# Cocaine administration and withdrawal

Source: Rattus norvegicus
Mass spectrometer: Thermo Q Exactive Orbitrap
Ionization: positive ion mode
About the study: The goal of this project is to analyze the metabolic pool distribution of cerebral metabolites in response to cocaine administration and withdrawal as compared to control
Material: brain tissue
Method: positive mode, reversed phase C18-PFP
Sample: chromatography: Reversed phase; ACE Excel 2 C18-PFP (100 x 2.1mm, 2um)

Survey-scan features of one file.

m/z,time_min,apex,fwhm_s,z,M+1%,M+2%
146.2,0.52,8.8e5,4,-,-,-
218.8,0.54,1.7e6,4,-,-,-
136.9,0.54,1.2e6,4,-,-,-
164.8,0.54,6.5e5,4,-,-,-
152.9,0.54,6.0e5,4,-,-,-
139.0,0.54,5.6e5,4,1,5,-
166.9,0.54,5.2e5,4,-,-,-
119.1,0.54,3.9e5,4,-,-,-
105.1,0.55,1.6e6,4,1,14,-
166.2,0.55,2.7e5,3,-,-,-
232.8,0.55,2.6e5,4,-,-,-
121.1,0.55,2.1e5,4,-,-,-
149.0,0.55,1.6e5,4,-,-,-
123.0,0.56,8.6e6,4,1,13,14
138.1,0.56,3.1e5,4,-,-,-
234.8,0.56,2.5e5,3,1,24,-
178.8,0.56,2.3e5,4,-,-,-
150.9,0.56,3.8e6,4,1,17,-
219.9,0.56,5.3e5,4,-,-,-
220.9,0.56,5.1e5,4,1,19,-
133.1,0.56,4.7e5,4,1,16,21
103.3,0.56,4.4e5,3,-,-,-
89.2,0.56,1.7e5,3,-,-,-
234.0,0.57,1.7e5,4,-,-,-
147.2,0.58,4.1e6,2,1,8,-
185.1,0.60,3.3e5,3,-,-,-
168.9,0.61,5.5e5,3,-,-,-
107.1,0.61,5.5e5,3,-,-,-
207.0,0.61,3.3e5,2,-,-,-
274.9,0.61,2.5e5,2,-,-,-
258.9,0.61,2.1e5,3,-,-,-
291.0,0.61,1.8e5,2,-,-,-
494.7,0.61,1.6e5,2,-,-,-
426.8,0.61,1.6e5,3,-,-,-
191.0,0.62,4.6e5,3,1,7,15
342.8,0.62,2.2e5,2,-,-,-
326.9,0.62,1.5e5,2,-,-,-
194.1,0.62,3.9e5,3,-,-,-
213.1,0.63,4.4e5,1,-,-,-
197.2,0.63,1.8e5,1,-,-,-
189.2,0.63,1.6e5,3,-,-,-
178.2,0.63,1.5e5,3,-,-,-
175.2,0.63,7.6e6,2,1,7,1
156.1,0.63,1.5e6,2,1,9,-
84.1,0.63,3.7e5,1,1,14,-
100.1,0.63,1.8e5,1,-,-,-
104.2,0.64,2.1e7,1,1,6,2
224.1,0.64,6.8e5,2,-,-,-
170.2,0.64,4.4e5,2,-,-,-
266.2,0.64,2.9e5,2,1,20,-
243.0,0.64,2.2e5,4,-,-,-
318.2,0.64,1.6e5,2,-,-,-
151.0,0.65,5.4e5,2,-,-,-
133.2,0.65,1.6e5,2,-,-,-
90.1,0.65,2.4e7,2,1,3,-
216.1,0.65,5.9e5,2,1,13,-
184.2,0.65,5.9e5,2,-,-,-
178.9,0.65,5.3e5,2,-,-,-
215.0,0.65,2.7e5,2,-,-,-
258.2,0.66,6.3e6,2,1,11,2
277.1,0.66,7.7e5,2,1,12,-
269.9,0.66,6.3e5,2,1,9,10
276.4,0.66,3.9e5,2,-,-,-
162.2,0.67,4.1e6,2,1,10,-
120.1,0.67,2.5e6,2,-,-,-
306.9,0.67,2.9e5,2,1,14,-
299.8,0.67,2.6e5,2,1,12,-
132.2,0.67,2.6e5,2,-,-,-
208.9,0.67,2.2e5,2,1,12,-
294.9,0.67,1.5e5,1,1,18,-
148.1,0.67,9.0e6,2,1,6,4
334.8,0.67,4.2e5,3,1,11,-
327.7,0.67,2.8e5,2,1,10,28
291.1,0.67,2.3e5,2,1,24,16
198.1,0.68,7.4e5,3,-,-,-
121.2,0.68,5.3e5,2,-,-,-
252.1,0.68,6.3e5,3,1,12,-
169.2,0.68,4.2e5,2,-,-,-
241.0,0.68,1.7e5,2,-,-,-
350.0,0.68,1.5e5,2,-,-,-
166.1,0.69,1.7e6,2,1,9,8
286.0,0.69,8.6e5,2,1,8,7
278.9,0.69,7.8e5,2,1,10,12
170.1,0.69,3.6e5,3,1,16,7
248.1,0.69,2.3e5,2,-,-,-
118.2,0.70,9.3e5,2,1,10,-
205.2,0.70,3.7e5,3,1,15,-
285.4,0.70,3.6e5,2,-,-,-
441.0,0.70,3.7e5,3,1,18,11
99.1,0.70,2.5e5,2,-,-,-
146.2,0.71,6.2e5,2,1,19,-
440.8,0.71,5.3e5,3,1,13,7
191.1,0.71,4.3e5,2,1,7,-
222.0,0.71,4.0e5,5,-,-,-
282.1,0.71,3.6e5,2,1,22,12
173.1,0.71,2.5e5,2,-,-,-
145.2,0.71,1.7e5,3,-,-,-
153.0,0.72,5.1e5,2,-,-,-
310.1,0.72,4.2e5,2,1,14,-
127.2,0.72,3.3e5,2,1,10,20
93.1,0.72,1.9e7,7,1,3,1
185.0,0.72,3.0e6,3,1,7,3
104.2,0.72,2.3e6,2,1,6,-
111.0,0.72,1.8e6,6,1,4,-
124.9,0.72,9.2e5,6,-,-,-
684.8,0.72,7.9e5,2,1,26,7
360.1,0.72,7.0e5,3,1,14,6
701.8,0.72,3.2e5,2,1,33,8
175.2,0.72,2.2e5,2,-,-,-
514.9,0.72,1.7e5,2,1,17,-
157.1,0.73,1.9e6,1,1,8,-
203.2,0.73,1.7e6,2,1,13,-
219.0,0.73,1.9e5,1,-,-,-
207.8,0.73,7.8e5,2,1,8,-
457.9,0.73,5.1e5,2,1,21,7
162.1,0.73,3.7e5,3,-,-,-
116.1,0.74,4.2e7,2,1,6,-
230.9,0.74,4.2e6,2,1,12,2
336.9,0.74,2.9e5,2,1,16,-
175.9,0.74,2.9e5,2,-,-,-
207.0,0.74,2.5e5,2,-,-,-
176.9,0.74,1.8e5,2,-,-,-
190.1,0.76,1.6e5,2,-,-,-
110.2,0.78,1.6e6,7,-,-,-
272.0,0.79,1.7e6,2,1,11,3
508.8,0.79,8.9e5,2,1,20,5
525.7,0.79,4.7e5,2,1,16,9
255.0,0.79,1.5e5,3,1,20,-
198.1,0.81,4.1e5,4,1,13,-
758.7,0.81,2.6e5,2,1,23,9
175.2,0.81,1.5e6,2,-,-,-
522.0,0.82,1.1e6,3,1,21,6
504.7,0.82,2.8e5,2,1,19,4
486.7,0.82,2.6e5,2,1,19,-
168.1,0.83,3.2e5,2,-,-,-
306.1,0.83,3.1e5,2,1,15,3
176.2,0.84,1.5e6,2,1,9,-
255.1,0.85,2.1e6,2,1,13,2
150.1,0.87,1.3e6,2,1,11,19
102.2,0.88,1.9e5,11,-,-,-
666.8,0.89,8.8e5,2,1,22,8
683.9,0.89,8.4e5,2,1,27,9
228.1,0.89,6.8e5,2,1,12,3
683.3,0.89,1.5e5,2,-,-,-
278.1,0.90,8.9e5,3,1,13,4
160.2,0.91,3.9e5,2,1,13,-
219.2,0.91,2.7e5,2,1,16,-
136.1,0.92,2.7e5,2,-,-,-
145.1,0.92,2.3e5,12,-,-,-
434.0,0.92,1.9e5,2,1,23,6
174.1,0.94,6.5e5,2,1,9,-
784.0,0.95,1.6e6,2,1,28,11
207.1,0.95,2.0e5,2,-,-,-
209.9,0.95,1.8e5,3,1,12,-
118.1,0.96,4.1e7,3,1,5,1
234.9,0.96,2.0e6,2,1,10,2
234.2,0.96,5.3e5,2,-,-,-
177.9,0.96,2.8e5,2,1,22,-
146.2,0.98,1.0e6,2,1,9,-
244.0,0.98,6.3e5,2,1,14,-
486.9,0.98,1.9e5,2,1,20,-
130.1,1.02,1.1e6,2,1,10,-
847.0,1.02,3.1e5,4,1,36,8
104.2,1.02,4.6e5,2,-,-,-
217.2,1.02,2.6e5,2,1,16,-
113.1,1.03,6.9e5,2,1,14,-
245.0,1.03,3.3e5,2,1,13,-
189.2,1.03,2.7e5,2,1,13,-
324.0,1.04,3.3e5,2,1,12,-
828.9,1.05,7.6e5,6,1,33,11
845.3,1.05,1.5e5,5,-,-,-
846.0,1.05,8.8e5,4,-,-,-
167.1,1.06,1.9e5,2,-,-,-
256.2,1.06,1.7e5,2,1,22,-
170.1,1.07,8.6e6,2,1,9,1
998.0,1.08,4.5e5,3,1,37,5
91.1,1.08,3.7e5,3,-,-,-
130.2,1.08,2.3e5,2,-,-,-
109.0,1.08,1.6e5,3,-,-,-
336.8,1.10,6.5e5,2,1,16,-
504.4,1.10,3.5e5,2,1,21,5
176.1,1.10,2.5e5,2,1,11,19
124.1,1.10,1.8e6,2,-,-,-
153.1,1.11,2.3e7,2,1,6,4
304.7,1.11,2.4e5,1,-,-,-
488.6,1.11,1.8e5,2,1,19,10
656.3,1.11,1.7e5,2,1,20,-
991.9,1.11,1.6e5,6,-,-,-
304.3,1.11,1.5e5,3,-,-,-
150.1,1.12,1.3e7,2,1,6,-
102.2,1.12,2.6e5,20,-,-,-
301.7,1.12,2.0e5,1,1,21,-
297.6,1.13,3.4e5,1,-,-,-
990.9,1.13,2.9e5,4,-,-,-
280.1,1.14,5.3e6,2,1,12,-
149.0,1.14,1.7e6,2,-,-,-
166.0,1.14,1.5e6,2,1,7,4
247.2,1.14,7.3e5,1,1,11,3
131.1,1.14,2.7e5,2,-,-,-
123.1,1.14,2.5e5,2,-,-,-
